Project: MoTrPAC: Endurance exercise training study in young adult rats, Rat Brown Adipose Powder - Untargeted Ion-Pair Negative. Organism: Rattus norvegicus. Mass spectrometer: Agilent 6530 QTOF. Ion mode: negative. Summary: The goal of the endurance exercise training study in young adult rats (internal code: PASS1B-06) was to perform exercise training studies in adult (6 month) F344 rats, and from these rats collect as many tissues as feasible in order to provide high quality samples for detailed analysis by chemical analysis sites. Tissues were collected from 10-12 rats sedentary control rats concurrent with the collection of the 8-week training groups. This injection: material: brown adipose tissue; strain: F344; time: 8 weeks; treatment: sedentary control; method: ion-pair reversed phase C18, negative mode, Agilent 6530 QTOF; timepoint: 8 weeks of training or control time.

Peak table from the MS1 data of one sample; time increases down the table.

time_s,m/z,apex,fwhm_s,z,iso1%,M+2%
914,862.270,2.1e3,4,-,-,-
915,687.384,1.1e4,5,1,40,-
915,585.305,1.0e4,5,1,35,-
915,753.292,7.8e3,5,1,33,-
915,382.255,6.5e3,5,-,-,-
915,469.284,5.8e3,5,-,-,-
915,684.408,4.7e3,6,1,39,-
915,460.283,3.9e3,5,1,46,-
915,662.370,2.8e3,5,1,44,-
915,877.166,2.5e3,5,-,-,-
915,946.351,2.3e3,4,-,-,-
915,652.385,2.2e3,5,-,-,-
916,973.626,9.2e3,4,1,51,-
916,707.211,7.2e3,4,-,-,-
916,1019.651,6.8e3,5,1,54,22
916,644.319,6.4e3,4,-,-,-
916,515.275,4.7e3,5,-,-,-
916,513.311,4.3e3,5,-,-,-
916,1163.645,3.2e3,5,-,-,-
916,914.607,3.0e3,4,-,-,-
916,482.334,2.2e3,4,-,-,-
916,1041.635,2.1e3,5,1,51,-
916,767.445,2.1e3,7,-,-,-
917,534.282,9.9e3,5,1,38,-
917,1078.668,8.4e3,5,1,66,-
917,528.312,6.7e3,4,-,-,-
917,1117.565,5.5e3,5,1,61,-
917,905.565,5.0e3,6,1,59,-
917,362.195,4.3e3,4,-,-,-
917,382.296,4.2e3,5,-,-,-
917,528.475,3.2e3,12,1,42,-
917,521.307,3.1e3,5,-,-,-
917,727.414,3.0e3,7,1,51,-
917,601.363,2.4e3,4,-,-,-
917,664.418,2.4e3,4,1,55,-
917,645.388,2.2e3,5,-,-,-
918,540.332,7.2e3,6,1,33,-
918,1134.657,6.4e3,5,1,77,24
918,143.992,4.3e3,16,-,-,-
918,820.516,4.1e3,8,1,53,23
918,1131.680,4.1e3,5,1,50,-
918,721.328,3.9e3,8,1,37,-
918,359.221,3.7e3,5,-,-,-
918,724.303,3.6e3,8,1,35,-
918,718.354,3.4e3,6,1,29,-
918,530.303,3.1e3,6,1,42,58
918,385.272,2.8e3,6,-,-,-
919,455.411,5.4e3,4,-,-,-
919,806.502,4.8e3,9,1,70,33
919,353.217,3.6e3,9,-,-,-
919,804.536,3.3e3,4,-,-,-
919,792.486,2.1e3,9,-,-,-
920,904.568,4.6e3,5,-,-,-
920,381.247,3.9e3,14,-,-,-
920,394.182,2.5e3,5,-,-,-
920,594.341,2.4e3,7,-,-,-
921,351.221,1.0e4,5,-,-,-
921,1004.338,9.8e3,8,1,47,18
921,572.318,8.4e3,5,1,36,16
921,1045.667,8.3e3,5,1,63,18
921,484.365,5.0e3,5,1,42,-
921,608.357,4.9e3,7,-,-,-
921,1152.163,2.8e3,5,-,-,-
921,487.341,2.7e3,7,1,38,-
921,1067.649,2.4e3,7,1,62,-
921,982.674,2.2e3,6,1,50,-
921,1152.625,2.1e3,4,-,-,-
922,684.299,7.5e3,5,-,-,-
922,982.209,6.4e3,5,-,-,-
922,413.292,5.6e3,4,-,-,-
922,1067.186,4.1e3,5,1,52,-
922,704.299,2.6e3,5,-,-,-
922,742.272,2.6e3,5,-,-,-
922,1095.655,2.2e3,5,-,-,-
923,321.211,1.0e4,4,1,18,-
923,1143.581,7.1e3,6,1,48,-
923,966.641,3.7e3,4,1,62,-
923,602.343,2.6e3,6,-,-,-
924,818.204,1.0e4,7,1,29,-
924,1064.556,7.6e3,5,1,45,14
924,541.291,6.8e3,6,1,34,-
924,559.376,5.7e3,4,1,44,-
924,645.277,4.5e3,5,1,33,-
924,1149.533,3.3e3,4,1,68,-
924,622.374,2.9e3,7,-,-,-
924,547.323,2.4e3,5,-,-,-
924,363.223,2.4e3,5,-,-,-
925,1084.620,1.1e4,5,1,55,26
925,1078.669,1.0e4,7,1,69,23
925,665.340,7.1e3,6,1,52,-
925,1169.598,7.0e3,5,1,46,-
925,662.366,7.0e3,5,1,34,-
925,903.182,6.1e3,7,1,31,-
925,1073.137,2.8e3,8,1,29,-
925,609.357,2.5e3,10,-,-,-
926,729.386,9.9e3,5,1,47,-
926,1104.684,8.2e3,6,1,70,20
926,1163.646,5.5e3,7,1,55,20
926,435.252,4.5e3,7,-,-,-
926,1189.661,3.9e3,5,1,65,-
926,506.326,3.2e3,5,-,-,-
926,613.289,3.1e3,6,1,29,-
926,498.248,2.9e3,9,-,-,-
926,566.349,2.6e3,8,-,-,-
926,1052.335,2.5e3,11,-,-,-
927,923.247,8.1e3,6,1,41,15
927,774.565,7.4e3,5,1,49,13
927,1008.223,5.8e3,6,1,30,-
927,748.549,5.4e3,4,1,48,-
927,988.160,5.1e3,7,-,-,-
927,633.353,3.7e3,6,1,38,-
927,529.430,2.6e3,5,1,44,-
928,395.248,1.0e4,5,1,20,-
928,821.433,7.2e3,5,1,43,-
928,848.581,5.7e3,5,1,56,-
928,571.854,5.3e3,6,-,-,-
928,656.831,4.5e3,5,-,-,-
928,1093.201,4.3e3,5,1,30,-
928,826.787,3.8e3,4,-,-,-
928,1067.186,3.7e3,4,-,-,-
928,1178.178,3.4e3,5,-,-,-
928,741.809,3.4e3,4,-,-,-
928,507.441,3.2e3,4,-,-,-
928,543.450,2.6e3,5,-,-,-
928,417.223,2.5e3,7,-,-,-
929,511.305,8.7e3,5,-,-,-
929,822.568,5.2e3,4,1,51,-
929,486.876,4.8e3,6,-,-,-
929,410.239,3.9e3,5,-,-,-
929,316.922,3.8e3,6,-,-,-
929,677.455,2.7e3,4,-,-,-
929,494.214,2.6e3,6,-,-,-
930,1120.667,7.2e3,6,1,55,28
930,1179.629,4.5e3,7,1,43,26
930,413.291,4.0e3,4,1,31,-
930,1100.603,2.7e3,5,-,-,-
930,444.308,2.4e3,4,-,-,-
931,1094.652,1.1e4,5,1,53,19
931,439.274,9.5e3,4,1,25,12
932,766.301,6.8e3,5,1,29,13
932,763.326,5.2e3,5,1,41,-
932,576.361,2.6e3,11,-,-,-
933,743.446,7.9e3,7,1,41,15
933,483.300,5.8e3,6,-,-,-
933,1058.591,5.0e3,5,1,59,-
933,740.472,2.9e3,7,1,44,-
933,518.285,2.6e3,4,-,-,-
933,526.459,2.5e3,10,-,-,-
933,499.279,2.4e3,4,-,-,-
934,521.261,1.0e4,6,1,27,-
934,1109.185,8.1e3,9,1,42,17
934,925.540,7.9e3,4,1,52,-
934,1194.162,5.9e3,9,1,37,15
934,650.371,2.2e3,11,-,-,-
935,470.214,7.6e3,6,1,33,-
935,538.350,7.4e3,6,1,36,-
935,467.239,6.5e3,6,1,32,-
935,798.565,5.8e3,6,1,55,-
935,606.238,5.5e3,6,1,28,-
935,824.586,3.6e3,7,1,43,-
935,714.433,3.5e3,4,-,-,-
935,838.269,3.2e3,8,-,-,-
935,504.310,2.9e3,7,-,-,-
935,776.192,2.9e3,6,-,-,-
935,782.568,2.9e3,5,1,53,-
935,861.171,2.7e3,4,-,-,-
935,615.380,2.6e3,6,-,-,-
935,659.404,2.2e3,5,-,-,-
936,485.145,5.9e3,5,-,-,-
936,737.488,3.9e3,5,1,43,-
936,691.216,3.5e3,7,-,-,-
936,897.231,3.2e3,12,1,48,-
936,487.141,2.6e3,4,-,-,-
936,796.260,2.5e3,5,-,-,-
936,708.397,2.4e3,7,1,44,-
936,606.377,2.4e3,7,1,49,-
936,625.335,2.3e3,7,-,-,-
937,466.296,7.2e3,5,1,32,-
937,631.260,7.2e3,5,1,65,-
937,594.343,6.7e3,6,-,-,-
937,609.351,6.7e3,6,1,31,-
937,716.237,5.7e3,5,1,74,-
937,801.215,4.8e3,6,1,76,-
937,358.297,4.4e3,5,-,-,-
937,886.194,3.7e3,7,-,-,-
937,971.172,3.2e3,5,1,72,23
937,812.583,3.1e3,4,-,-,-
937,520.314,3.0e3,7,-,-,-
937,546.284,2.5e3,12,-,-,-
937,1056.147,2.3e3,5,-,-,-
938,475.247,7.5e3,5,-,-,-
938,560.224,3.7e3,4,-,-,-
938,699.385,3.5e3,5,1,47,-
938,730.179,3.0e3,4,-,-,-
938,132.924,2.7e3,18,-,-,-
938,982.209,2.6e3,13,-,-,-
938,636.384,2.4e3,8,-,-,-
938,495.301,2.4e3,36,-,-,-
938,1141.127,2.3e3,5,1,63,-
939,656.316,6.8e3,7,1,35,-
939,826.270,6.3e3,7,1,33,-
939,596.282,6.2e3,6,-,-,-
939,605.456,5.4e3,4,-,-,-
939,911.248,5.4e3,6,1,30,-
939,741.291,4.2e3,6,1,30,-
939,681.258,3.9e3,6,-,-,-
939,996.225,3.2e3,7,-,-,-
940,788.582,6.1e3,5,1,60,24
940,547.278,5.8e3,6,-,-,-
940,384.237,5.1e3,6,-,-,-
940,774.566,3.4e3,5,1,63,-
940,1081.203,2.5e3,6,1,48,-
940,887.190,2.3e3,7,-,-,-
940,1166.179,2.3e3,6,1,39,-
940,531.191,2.2e3,5,-,-,-
941,680.297,8.1e3,6,-,-,-
941,461.145,7.5e3,6,1,29,39
941,443.239,7.4e3,6,-,-,-
941,449.188,7.0e3,5,1,34,-
941,663.458,7.0e3,4,1,52,-
941,666.433,6.7e3,5,1,31,11
941,883.678,4.3e3,4,-,-,-
941,609.527,3.4e3,6,1,58,-
941,765.275,3.3e3,6,-,-,-
941,850.251,3.0e3,6,-,-,-
941,528.216,2.8e3,6,-,-,-
941,601.481,2.6e3,4,-,-,-
941,567.343,2.6e3,6,-,-,-
941,935.229,2.2e3,5,-,-,-
941,1122.996,2.1e3,9,-,-,-
942,486.876,1.0e4,23,-,-,-
942,868.064,2.5e3,6,-,-,-
943,826.787,1.0e4,12,-,-,-
943,401.899,9.5e3,22,-,-,-
943,911.764,8.1e3,21,-,-,-
943,996.741,8.1e3,11,-,-,-
943,416.284,5.0e3,6,1,25,-
943,714.265,3.2e3,5,1,43,-
943,481.124,2.5e3,25,-,-,-
943,566.102,2.4e3,22,-,-,-
943,711.285,2.2e3,13,-,-,-
943,1038.019,2.2e3,9,-,-,-
943,62.988,2.1e3,39,-,-,-
943,953.042,2.1e3,11,-,-,-
944,626.348,4.0e3,5,1,51,-
944,495.140,2.2e3,15,-,-,-
944,651.079,2.1e3,22,-,-,-
945,543.341,1.1e4,6,1,35,-
945,414.226,1.0e4,5,1,26,-
945,565.288,6.8e3,6,1,33,-
945,650.264,5.4e3,5,-,-,-
945,735.243,4.5e3,4,-,-,-
945,384.312,4.4e3,5,1,31,-
945,387.287,3.4e3,4,-,-,-
945,820.221,3.0e3,5,-,-,-
945,802.596,2.5e3,6,1,40,-
945,713.298,2.4e3,4,-,-,-
946,411.252,9.1e3,5,1,28,-
946,852.612,5.9e3,4,1,66,-
946,540.367,4.8e3,7,1,36,-
946,706.312,3.2e3,6,1,36,-
946,1003.671,2.4e3,5,-,-,-
947,1180.194,9.8e3,8,1,37,15
947,1193.691,8.6e3,5,1,61,21
947,664.382,7.2e3,5,1,48,-
947,409.265,2.3e3,5,-,-,-
948,667.355,8.6e3,6,-,-,-
948,834.532,2.5e3,7,1,60,-
948,465.300,2.4e3,4,-,-,-
949,415.307,8.3e3,5,1,28,-
949,1051.517,2.2e3,8,1,47,-
949,349.235,2.1e3,7,-,-,-
950,974.385,7.3e3,6,1,56,21
950,1059.362,4.5e3,5,1,57,-
950,472.244,2.3e3,5,-,-,-
950,867.535,2.1e3,13,-,-,-
951,1144.339,2.8e3,6,1,45,-
951,1121.643,2.5e3,9,1,52,-
951,613.336,2.2e3,6,-,-,-
952,602.348,1.1e4,6,1,39,-
952,610.373,8.2e3,8,1,52,15
952,569.358,6.6e3,6,1,34,-
952,1166.695,5.7e3,8,-,-,-
952,316.921,5.0e3,20,-,-,-
952,695.349,3.2e3,7,-,-,-
952,390.311,2.9e3,19,-,-,-
952,566.382,2.7e3,6,-,-,-
952,596.354,2.6e3,8,-,-,-
953,1081.718,6.8e3,9,-,-,-
953,755.446,4.6e3,6,-,-,-
953,701.398,4.0e3,5,1,24,-
953,800.392,3.8e3,5,1,37,-
953,578.347,2.5e3,8,-,-,-
953,680.416,2.1e3,8,-,-,-
953,352.245,2.1e3,31,-,-,-
954,877.497,6.5e3,5,1,53,-
954,712.439,5.8e3,5,1,41,-
954,231.944,4.9e3,23,-,-,-
954,250.145,4.0e3,5,-,-,-
954,396.147,3.9e3,35,-,-,-
954,692.449,3.0e3,5,-,-,-
955,744.287,9.8e3,4,1,29,-
955,829.264,7.5e3,4,1,34,-
955,914.242,7.3e3,4,1,29,-
955,390.226,7.0e3,5,1,39,-
955,999.219,5.2e3,4,-,-,-
955,821.447,5.1e3,4,1,49,-
955,1084.194,4.9e3,4,-,-,-
955,1169.172,4.1e3,4,-,-,-
955,1054.350,3.8e3,6,-,-,-
956,905.198,7.8e3,4,-,-,-
956,387.252,6.9e3,5,1,27,-
956,1075.151,6.2e3,4,-,-,-
956,990.176,5.8e3,4,-,-,-
956,494.300,5.7e3,86,-,-,-
956,486.380,5.6e3,7,1,35,-
956,489.357,4.7e3,6,1,29,-
956,161.094,2.3e3,5,-,-,-
956,205.083,2.2e3,7,-,-,-
956,472.230,2.2e3,5,-,-,-
956,491.323,2.1e3,26,-,-,-
957,961.627,1.1e4,5,1,56,19
957,970.671,5.2e3,4,1,58,-
957,983.608,4.5e3,4,1,51,-
957,647.292,3.7e3,5,1,29,-
957,1097.694,2.2e3,5,1,53,-
958,1173.629,7.3e3,5,1,46,20
958,437.268,6.4e3,10,1,36,-
958,828.613,6.0e3,5,-,-,-
958,543.306,5.9e3,7,-,-,-
958,1075.713,5.2e3,6,1,61,27
958,829.615,5.1e3,4,-,-,-
958,644.318,3.3e3,6,1,30,-
959,415.308,7.4e3,5,1,24,-
959,835.549,5.3e3,7,1,47,-
959,500.264,5.0e3,9,1,28,-
959,381.229,2.3e3,4,-,-,-
960,1190.719,1.0e4,5,1,63,24
960,1187.746,6.2e3,5,1,61,-
960,749.360,5.8e3,7,1,30,-
960,558.332,5.4e3,9,1,37,57
960,143.992,4.8e3,12,-,-,-
960,746.384,4.3e3,6,1,46,-
960,789.445,3.8e3,5,1,57,-
960,441.251,3.0e3,5,-,-,-
960,610.406,2.9e3,6,-,-,-
961,752.334,4.0e3,11,1,38,-
961,834.533,3.9e3,14,-,-,-
961,848.549,2.9e3,16,-,-,-
961,878.627,2.2e3,3,1,47,-
964,506.326,6.0e3,7,-,-,-
964,1056.820,4.9e3,5,1,51,-
965,419.241,1.0e4,6,1,30,-
965,422.214,9.5e3,7,1,21,-
965,615.458,6.8e3,6,1,34,-
965,437.145,6.0e3,7,1,23,45
965,618.433,4.1e3,6,1,37,-
965,811.677,3.8e3,6,1,49,-
965,945.578,2.8e3,6,1,55,-
965,630.388,2.8e3,5,-,-,-
966,425.189,3.6e3,7,-,-,-
966,612.358,3.2e3,5,-,-,-
966,504.218,2.8e3,6,-,-,-
966,948.555,2.8e3,6,-,-,-
967,611.369,8.4e3,6,-,-,-
967,608.393,4.6e3,7,1,27,-
967,757.461,2.8e3,5,-,-,-
967,549.343,2.6e3,5,1,32,-
970,537.488,4.6e3,7,-,-,-
970,538.491,2.9e3,6,-,-,-
970,559.471,2.9e3,6,-,-,-
971,854.629,4.7e3,5,1,58,-
971,669.458,2.6e3,7,-,-,-
972,635.503,1.1e4,5,1,42,-
972,416.242,7.5e3,6,1,36,-
972,413.268,5.5e3,6,1,40,-
972,889.589,4.2e3,7,-,-,-
972,886.613,4.1e3,5,1,51,-
972,732.454,3.0e3,7,1,44,-
972,651.447,2.5e3,9,1,57,-
972,613.529,2.2e3,4,-,-,-
973,463.160,9.3e3,6,1,19,38
973,445.255,8.7e3,7,1,19,-
973,667.490,7.8e3,5,1,46,-
973,670.463,6.6e3,6,1,40,-
973,451.204,6.0e3,7,1,23,-
973,889.725,5.0e3,4,1,51,-
973,611.543,4.6e3,8,1,58,-
973,530.233,2.7e3,6,1,49,-
973,527.258,2.5e3,5,-,-,-
973,533.207,2.1e3,7,-,-,-
974,771.479,5.7e3,9,1,53,15
974,494.307,4.2e3,14,-,-,-
974,768.504,2.4e3,8,1,48,-
975,460.185,2.4e3,7,-,-,-
977,684.346,2.8e3,7,1,45,-
977,974.181,2.3e3,6,-,-,-
977,597.395,2.1e3,7,-,-,-
978,578.350,6.5e3,6,1,38,18
978,549.293,6.0e3,6,1,35,-
